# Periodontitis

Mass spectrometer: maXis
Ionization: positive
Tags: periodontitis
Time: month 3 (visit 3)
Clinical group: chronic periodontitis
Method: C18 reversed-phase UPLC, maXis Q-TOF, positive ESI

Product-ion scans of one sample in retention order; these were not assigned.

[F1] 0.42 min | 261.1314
mz,intensity
80.002,5
102.057,5
111.852,5
130.051,5
136.076,10
140.116,5
142.949,8
147.076,14
164.930,42
171.008,5
182.079,7
200.128,9
210.192,5
210.933,5
224.889,7
235.105,5
243.131,7
243.173,8
244.911,5
245.095,9
249.177,5
261.132,100

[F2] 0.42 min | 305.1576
mz,intensity
156.079,4
176.066,4
191.072,5
227.107,6
248.813,5
249.083,4
257.078,5
303.149,7
305.158,100

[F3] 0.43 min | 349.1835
mz,intensity
176.067,21
186.122,10
233.094,7
234.875,6
267.132,9
269.113,6
272.842,5
287.019,5
297.151,8
313.078,5
321.187,7
333.161,7
349.184,100

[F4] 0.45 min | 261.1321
mz,intensity
122.033,4
123.047,3
130.048,5
132.103,4
143.120,3
147.046,3
147.076,7
148.063,5
163.061,3
164.930,11
165.059,6
182.084,5
197.127,3
199.113,4
200.951,4
228.124,4
242.188,3
243.132,4
243.173,6
244.919,3
246.140,3
261.132,100

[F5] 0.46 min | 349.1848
mz,intensity
102.053,10
104.997,8
147.076,6
176.066,9
180.905,6
187.145,6
215.128,8
219.076,6
233.085,6
243.110,6
243.140,6
257.090,8
274.907,12
284.924,7
290.122,9
302.890,7
313.078,10
313.130,6
347.056,7
349.185,100

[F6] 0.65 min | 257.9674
mz,intensity
132.103,55
136.928,29
152.980,32
165.884,30
177.998,29
192.889,29
196.934,32
196.957,29
197.130,45
203.919,31
211.922,31
214.874,30
216.054,28
216.940,92
223.964,30
230.224,34
232.934,47
234.956,100
236.956,52
239.947,52
243.137,62
257.967,84

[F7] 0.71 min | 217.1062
mz,intensity
114.958,8
116.071,16
118.919,20
124.013,9
127.010,8
132.104,22
136.934,14
138.962,9
142.931,8
152.956,13
164.930,10
171.150,9
172.960,14
173.128,13
173.932,14
183.940,9
184.965,10
191.938,22
200.947,17
209.949,16
212.012,9
217.106,100

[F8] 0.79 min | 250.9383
mz,intensity
158.928,7
164.927,10
166.088,8
173.929,8
174.989,7
182.937,7
191.941,6
194.910,9
198.931,29
203.931,8
207.935,8
208.938,9
212.921,8
216.941,32
222.042,10
230.931,7
232.928,6
232.954,6
234.953,100
235.950,12
240.947,6
249.086,8

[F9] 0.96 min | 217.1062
mz,intensity
116.071,10
118.921,14
132.103,18
134.941,12
136.932,23
152.955,18
155.926,8
161.943,8
162.935,8
164.927,13
171.987,8
174.954,8
178.931,11
182.936,9
183.937,12
184.960,7
191.946,10
200.947,25
209.952,8
210.952,8
212.918,13
217.106,100

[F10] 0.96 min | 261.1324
mz,intensity
143.122,6
157.942,4
162.924,10
163.961,5
180.949,13
193.946,5
197.129,29
198.134,5
198.931,16
198.960,8
199.926,5
211.937,4
216.943,8
225.120,6
234.954,12
236.950,12
243.135,30
244.136,9
244.934,20
245.929,5
252.958,5
261.133,100

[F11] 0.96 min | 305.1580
mz,intensity
110.073,11
159.090,8
177.939,9
187.141,13
188.149,8
204.937,9
215.138,16
215.894,9
227.887,27
237.884,14
245.896,27
251.914,11
260.920,12
263.906,47
270.936,8
275.904,8
281.913,32
282.908,9
284.080,8
286.921,16
293.928,8
305.159,100

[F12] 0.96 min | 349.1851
mz,intensity
110.024,7
186.117,11
213.919,10
233.142,9
234.867,9
253.880,7
260.915,11
261.914,7
269.921,17
272.092,8
282.902,6
283.919,7
295.167,7
299.908,15
302.126,8
302.889,8
309.886,8
314.376,7
317.909,8
328.379,6
335.882,7
349.185,100

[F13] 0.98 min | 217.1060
mz,intensity
120.930,6
132.100,9
134.944,8
136.932,7
137.975,6
152.951,5
155.915,12
156.964,5
164.924,7
168.957,6
169.982,7
170.959,5
174.976,7
182.935,9
182.967,6
184.941,6
191.948,5
192.959,6
200.949,14
201.130,6
202.940,6
217.106,100

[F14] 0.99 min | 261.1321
mz,intensity
102.053,6
129.064,5
132.104,18
133.978,9
134.938,7
170.127,5
197.129,40
198.929,12
198.952,5
199.933,6
210.923,5
230.937,9
234.953,9
235.954,5
236.945,8
243.134,49
244.146,12
244.937,22
244.974,6
248.039,5
253.829,5
261.132,100

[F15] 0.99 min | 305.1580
mz,intensity
142.117,8
187.144,12
210.936,8
227.887,24
233.893,8
237.881,13
245.893,20
246.895,9
247.894,9
255.889,8
258.911,8
260.923,12
261.915,13
263.907,60
264.901,23
265.911,9
269.921,11
281.918,13
283.923,15
290.724,8
303.229,9
305.159,100

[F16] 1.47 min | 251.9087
mz,intensity
140.915,7
164.961,7
166.083,11
172.968,8
191.944,7
198.933,23
199.928,7
207.115,6
212.917,7
213.923,15
214.921,9
216.941,33
217.943,11
218.937,9
221.925,9
230.934,7
231.927,8
234.952,100
235.951,14
236.943,9
239.937,9
248.935,11

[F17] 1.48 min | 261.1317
mz,intensity
124.973,7
133.983,8
162.941,7
172.971,12
173.979,5
194.907,6
197.126,5
199.923,6
200.925,10
203.939,5
212.922,8
216.942,15
217.940,6
218.939,7
226.924,14
232.948,5
234.953,27
235.951,9
236.947,11
243.133,8
244.936,20
261.133,100

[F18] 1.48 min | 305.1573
mz,intensity
136.848,7
144.081,8
159.092,9
170.062,7
190.948,8
206.877,7
227.884,14
238.880,17
245.895,31
246.898,8
247.888,7
249.915,8
251.922,9
261.909,8
263.839,8
263.905,28
264.913,8
265.891,8
281.917,27
286.918,11
303.173,7
305.158,100

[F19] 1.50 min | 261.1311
mz,intensity
106.962,6
124.975,5
133.979,12
134.942,5
159.091,6
164.970,5
182.937,7
198.931,11
199.927,7
212.920,13
214.913,5
216.943,12
217.936,5
218.944,8
226.930,6
234.951,26
235.952,10
236.948,9
243.131,5
244.937,31
245.896,5
261.131,100

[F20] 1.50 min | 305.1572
mz,intensity
132.080,11
224.887,8
227.885,25
229.884,9
236.906,10
237.880,31
238.879,12
245.896,34
246.887,9
247.888,12
255.895,9
263.907,68
264.903,23
265.904,11
281.918,20
282.840,9
282.924,13
286.201,8
286.920,25
287.916,9
289.119,10
305.157,100

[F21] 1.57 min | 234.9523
mz,intensity
120.082,18
146.917,14
158.929,16
166.964,14
167.917,11
170.963,11
173.953,15
182.934,13
183.919,14
183.947,15
185.922,16
186.931,11
191.945,14
194.911,13
198.929,46
199.930,12
200.922,23
208.925,14
212.917,14
214.917,11
216.939,64
234.952,100

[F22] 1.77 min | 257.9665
mz,intensity
115.968,26
120.974,16
124.974,17
133.980,21
140.919,16
142.983,23
158.927,43
170.932,29
194.911,19
198.928,59
201.933,15
212.921,15
214.917,33
215.925,23
216.938,80
218.941,17
230.926,22
232.927,31
234.951,100
236.947,32
250.936,19
252.951,46

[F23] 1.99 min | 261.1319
mz,intensity
133.981,11
152.956,5
170.963,5
172.969,5
180.956,4
181.914,5
194.903,6
198.930,11
199.928,5
200.930,10
208.933,5
216.944,18
226.926,10
230.931,5
234.951,26
235.949,5
236.953,5
238.948,5
244.937,19
245.088,4
252.966,8
261.133,100

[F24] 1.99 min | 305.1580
mz,intensity
144.084,5
210.931,5
227.884,11
237.883,7
238.130,5
240.916,6
245.897,13
251.907,6
259.920,5
263.907,43
264.907,13
270.909,5
278.915,5
281.915,19
282.907,7
283.078,5
286.290,5
286.926,5
290.782,5
290.904,5
300.926,6
305.159,100

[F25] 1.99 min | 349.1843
mz,intensity
144.070,8
180.926,8
193.932,8
205.938,10
206.881,8
217.078,11
260.912,13
264.904,8
269.920,15
272.933,8
283.919,10
299.904,22
300.915,10
306.885,8
308.963,9
316.853,11
316.942,8
328.391,9
329.890,11
338.379,13
338.881,8
349.185,100

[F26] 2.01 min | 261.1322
mz,intensity
106.964,5
115.967,6
133.979,5
154.987,5
162.941,6
163.960,5
180.947,10
182.981,5
194.912,6
198.931,15
199.933,8
200.925,5
214.935,6
216.943,11
217.934,5
226.931,9
234.954,27
236.950,8
238.947,6
240.947,6
244.938,30
261.132,100

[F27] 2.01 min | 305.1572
mz,intensity
152.953,7
162.899,5
227.888,9
230.927,7
231.884,6
237.882,5
243.896,6
245.897,28
248.940,8
252.922,7
255.893,9
258.908,6
260.921,6
263.907,43
264.908,13
265.911,6
278.928,11
281.919,16
286.922,11
295.983,6
299.934,6
305.157,100

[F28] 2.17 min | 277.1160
mz,intensity
134.939,11
159.090,11
162.940,13
180.946,39
188.981,14
195.913,15
198.930,24
198.960,21
212.921,15
213.925,20
216.943,36
218.938,11
219.113,11
230.930,16
231.943,12
232.925,11
234.953,100
248.943,13
252.966,22
257.970,28
259.979,11
260.920,13

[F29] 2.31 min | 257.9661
mz,intensity
101.063,55
140.915,45
158.930,73
163.964,37
176.937,33
177.147,35
191.921,37
194.148,32
194.911,51
198.930,41
200.923,47
216.932,99
219.938,44
220.936,41
222.948,32
223.910,32
227.076,32
234.950,100
236.935,47
239.939,59
252.950,99
254.966,41

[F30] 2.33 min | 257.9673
mz,intensity
142.985,29
166.921,15
172.971,20
178.928,22
179.820,15
194.910,28
198.932,18
200.921,15
200.949,17
205.929,15
212.899,16
212.927,18
214.916,24
216.937,37
219.937,22
230.936,21
231.932,19
234.950,100
236.951,47
249.922,15
256.263,16
257.965,16

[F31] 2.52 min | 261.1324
mz,intensity
97.960,2
107.964,2
115.970,2
133.980,3
142.984,5
198.932,4
199.929,3
200.925,3
212.922,3
216.943,4
218.932,3
222.937,3
226.925,3
231.950,3
234.950,10
235.955,3
236.947,4
238.915,3
244.936,11
252.956,2
254.957,3
261.133,100

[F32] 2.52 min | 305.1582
mz,intensity
207.891,4
209.875,4
219.948,4
227.886,8
230.937,4
237.881,10
245.898,11
251.912,4
254.920,5
260.916,7
263.905,20
264.911,5
268.245,4
268.913,4
269.921,6
280.898,4
281.916,12
282.917,4
286.917,6
290.894,4
291.933,4
305.158,100

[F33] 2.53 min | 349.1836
mz,intensity
212.919,10
239.935,11
251.906,6
252.933,7
260.913,7
261.838,8
269.919,6
287.930,8
290.899,10
299.908,11
304.897,7
308.882,8
310.910,7
313.911,8
317.242,9
320.900,9
321.378,11
322.387,8
327.888,7
329.886,15
330.882,11
349.184,100

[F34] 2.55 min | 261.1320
mz,intensity
124.973,3
132.082,2
142.984,2
170.063,3
194.914,3
198.930,8
200.927,2
200.948,2
202.935,2
212.919,3
213.934,3
216.944,10
217.934,2
217.955,3
226.924,4
234.951,12
235.952,3
236.948,5
240.930,2
244.937,16
252.963,3
261.132,100

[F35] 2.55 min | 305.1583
mz,intensity
134.942,8
193.899,5
209.870,9
213.913,4
220.936,5
225.897,4
227.884,13
237.881,12
245.895,13
249.916,4
260.918,4
261.912,7
263.908,36
264.902,11
265.902,9
269.932,5
277.893,5
281.916,11
282.915,4
285.292,6
286.921,7
305.158,100

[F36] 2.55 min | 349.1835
mz,intensity
253.902,7
260.916,11
264.904,8
269.919,6
270.930,7
278.925,8
281.889,6
290.894,15
297.889,7
301.238,7
303.073,7
303.875,7
306.908,10
307.253,11
318.225,7
320.885,8
329.889,10
335.860,7
338.903,7
339.389,7
339.910,6
349.185,100

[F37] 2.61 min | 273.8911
mz,intensity
132.081,8
158.929,10
162.939,10
175.120,9
180.949,12
198.933,27
198.960,15
204.920,7
214.915,7
216.942,28
226.930,12
230.935,9
231.947,8
232.928,10
234.953,100
249.918,7
252.931,7
252.967,16
254.917,7
257.966,9
259.106,12
269.915,9

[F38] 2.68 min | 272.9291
mz,intensity
131.069,10
153.044,10
158.930,9
180.943,11
198.931,50
204.930,10
214.919,13
216.938,27
221.925,9
230.935,16
232.932,16
234.952,100
238.250,10
239.939,19
252.930,9
252.967,13
253.921,9
257.970,10
259.141,10
269.921,19
270.919,9
272.932,10

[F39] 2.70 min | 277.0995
mz,intensity
132.079,17
134.941,24
159.091,19
160.101,10
162.938,12
180.949,13
192.889,9
198.932,41
198.959,21
199.935,13
216.942,27
217.939,9
221.924,10
230.934,9
234.954,100
235.953,14
236.948,12
252.963,22
254.954,9
257.969,17
258.930,13
259.110,16

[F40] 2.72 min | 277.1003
mz,intensity
133.915,7
134.946,13
152.956,12
162.938,24
180.950,22
195.913,8
198.931,26
198.960,20
210.899,10
212.921,14
213.925,13
214.929,8
216.944,31
217.944,13
218.936,14
230.940,11
234.952,100
235.949,9
252.966,23
257.965,10
258.971,11
259.109,20

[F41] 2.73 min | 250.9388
mz,intensity
140.917,9
155.083,8
156.975,10
158.932,9
162.944,10
172.973,16
187.923,7
190.966,8
191.944,8
198.930,58
200.947,11
203.914,14
209.957,8
211.929,9
212.919,12
213.951,10
214.914,11
216.940,50
230.930,8
234.953,100
235.951,16
248.940,12

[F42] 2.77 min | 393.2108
mz,intensity
160.985,6
167.093,9
216.129,8
230.138,6
238.944,6
259.094,6
302.880,6
307.166,7
309.183,11
320.884,6
337.879,6
346.866,8
350.867,9
352.902,7
354.886,21
357.198,8
368.892,8
369.885,9
372.903,10
375.216,11
377.905,9
393.212,100

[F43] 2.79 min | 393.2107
mz,intensity
112.033,5
150.089,7
166.120,5
182.118,5
214.918,5
230.141,11
230.926,6
302.883,6
313.911,6
332.860,9
336.868,5
340.865,7
345.883,6
346.882,7
350.869,5
351.869,8
354.885,17
355.888,9
357.872,6
372.907,5
377.901,10
393.211,100

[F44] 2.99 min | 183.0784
mz,intensity
97.960,8
106.965,19
115.969,19
124.976,14
133.980,48
134.941,8
134.982,8
138.957,6
139.056,6
139.930,6
140.958,11
142.985,12
144.002,6
145.019,7
152.953,8
158.967,7
161.065,10
162.011,6
163.961,21
172.969,31
174.972,12
183.079,100

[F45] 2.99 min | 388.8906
mz,intensity
183.117,54
221.136,48
230.140,36
260.064,33
269.917,32
277.915,36
282.881,47
288.904,45
310.888,39
312.890,45
314.837,38
329.894,63
342.175,41
346.197,32
351.888,62
354.884,47
355.181,36
360.376,46
364.907,100
371.217,39
379.187,33
381.786,33

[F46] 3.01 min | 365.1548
mz,intensity
120.084,24
134.941,11
145.018,21
168.104,16
186.111,11
189.047,36
207.057,34
233.070,46
234.078,14
251.081,33
277.097,35
305.864,29
306.867,15
307.868,11
315.857,16
320.881,22
321.121,100
322.125,19
323.871,15
325.868,18
329.889,14
365.158,79

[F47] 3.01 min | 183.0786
mz,intensity
88.952,11
100.994,8
115.969,11
124.973,26
133.980,43
134.974,7
136.943,6
138.967,8
139.054,8
141.957,13
142.984,21
143.954,7
148.054,6
152.958,7
154.962,9
156.975,6
161.063,28
163.962,10
166.962,9
172.969,15
174.985,8
183.078,100

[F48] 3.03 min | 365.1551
mz,intensity
145.020,20
163.030,46
166.083,11
181.037,10
184.944,10
189.045,47
207.057,38
233.069,77
251.081,19
259.086,11
263.901,11
277.098,37
297.888,10
305.863,20
321.124,100
322.123,30
323.872,18
324.876,10
326.874,13
327.195,10
359.247,10
365.159,77

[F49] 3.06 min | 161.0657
mz,intensity
97.957,3
98.976,4
100.993,5
104.031,3
106.963,2
113.039,3
124.976,3
126.046,3
131.947,3
133.981,7
135.052,3
136.946,3
139.052,28
141.054,3
142.984,14
145.017,10
147.008,3
148.057,10
152.010,3
152.951,4
154.062,3
161.067,100

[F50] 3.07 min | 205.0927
mz,intensity
125.988,12
126.040,10
142.976,6
145.016,10
146.061,8
155.978,9
156.974,9
161.064,9
163.026,14
163.964,5
164.986,5
166.961,13
174.982,8
182.983,9
183.079,9
184.972,10
188.071,10
189.041,8
192.953,7
200.961,6
201.964,9
205.092,100

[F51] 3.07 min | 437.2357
mz,intensity
192.015,8
232.106,10
276.178,9
319.393,8
332.859,15
338.876,8
341.760,9
342.720,8
342.851,13
343.111,10
350.870,10
350.881,12
368.882,16
378.868,9
385.713,8
396.877,17
397.864,8
404.052,9
404.348,8
414.895,19
418.860,8
437.235,100

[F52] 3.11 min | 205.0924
mz,intensity
99.914,5
100.990,5
116.940,5
125.987,7
126.050,5
138.962,6
143.005,5
145.017,8
154.972,5
156.944,4
161.068,10
163.032,7
172.978,10
182.934,5
182.980,12
183.079,10
183.978,9
184.971,10
185.038,8
191.953,6
193.937,6
205.092,100

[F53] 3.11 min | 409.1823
mz,intensity
145.019,14
207.053,10
225.060,9
230.137,9
233.069,30
241.944,13
251.078,10
277.095,23
323.198,9
329.902,9
341.229,13
347.853,10
359.246,11
365.148,67
366.155,17
368.894,9
370.876,10
382.877,10
388.887,15
398.396,9
407.236,10
409.184,100

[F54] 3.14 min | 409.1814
mz,intensity
124.042,8
183.107,10
189.043,14
207.053,10
214.924,8
215.054,8
233.074,25
251.082,11
256.883,12
277.095,28
295.105,9
316.845,8
341.237,9
359.247,8
365.150,100
366.150,16
366.878,8
371.218,9
387.857,11
388.893,11
389.235,13
409.185,98

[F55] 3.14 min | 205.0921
mz,intensity
100.991,6
117.039,4
134.996,4
138.969,5
139.055,11
146.049,4
146.964,4
156.975,6
161.067,7
163.033,5
164.966,4
165.943,5
166.961,4
172.969,4
174.984,6
181.917,4
183.077,14
189.050,5
189.866,4
191.049,4
202.958,4
205.093,100

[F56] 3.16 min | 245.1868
mz,intensity
132.104,18
152.052,4
182.046,5
185.901,5
190.928,7
192.945,4
195.916,7
199.184,18
199.927,4
204.955,4
213.948,4
221.929,8
222.944,4
227.115,5
230.931,10
232.944,4
233.945,4
234.956,4
239.933,8
240.197,6
240.939,9
245.188,100

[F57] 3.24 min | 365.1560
mz,intensity
118.087,2
139.056,2
183.083,3
205.093,11
215.875,2
217.122,2
245.127,2
260.908,2
277.095,2
281.922,2
288.896,2
298.205,2
306.911,2
323.871,2
324.873,2
329.884,2
331.881,2
334.205,3
334.890,2
341.883,2
363.165,2
365.158,100

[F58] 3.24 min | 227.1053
mz,intensity
126.045,6
138.965,5
139.049,6
142.933,4
145.019,8
145.939,4
156.975,7
161.067,11
163.942,4
166.962,9
168.955,4
173.943,4
174.073,6
174.989,6
183.080,13
184.972,22
190.041,5
193.949,4
200.950,6
205.097,8
207.986,11
227.106,100

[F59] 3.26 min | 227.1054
mz,intensity
120.959,3
138.963,5
139.050,6
145.020,6
152.060,4
154.077,3
156.975,3
161.066,4
163.031,3
166.960,9
174.074,4
174.983,4
183.079,9
184.971,17
189.045,9
191.940,3
192.955,4
200.952,5
205.092,8
207.058,6
207.986,7
227.105,100

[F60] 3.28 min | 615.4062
mz,intensity
132.098,9
187.106,9
234.103,8
245.186,100
246.190,16
267.092,6
371.228,75
372.231,21
373.227,6
394.970,9
422.875,8
444.110,10
452.058,8
469.905,9
474.143,8
485.806,9
502.449,9
503.747,9
506.764,9
510.316,8
590.154,9
615.401,26
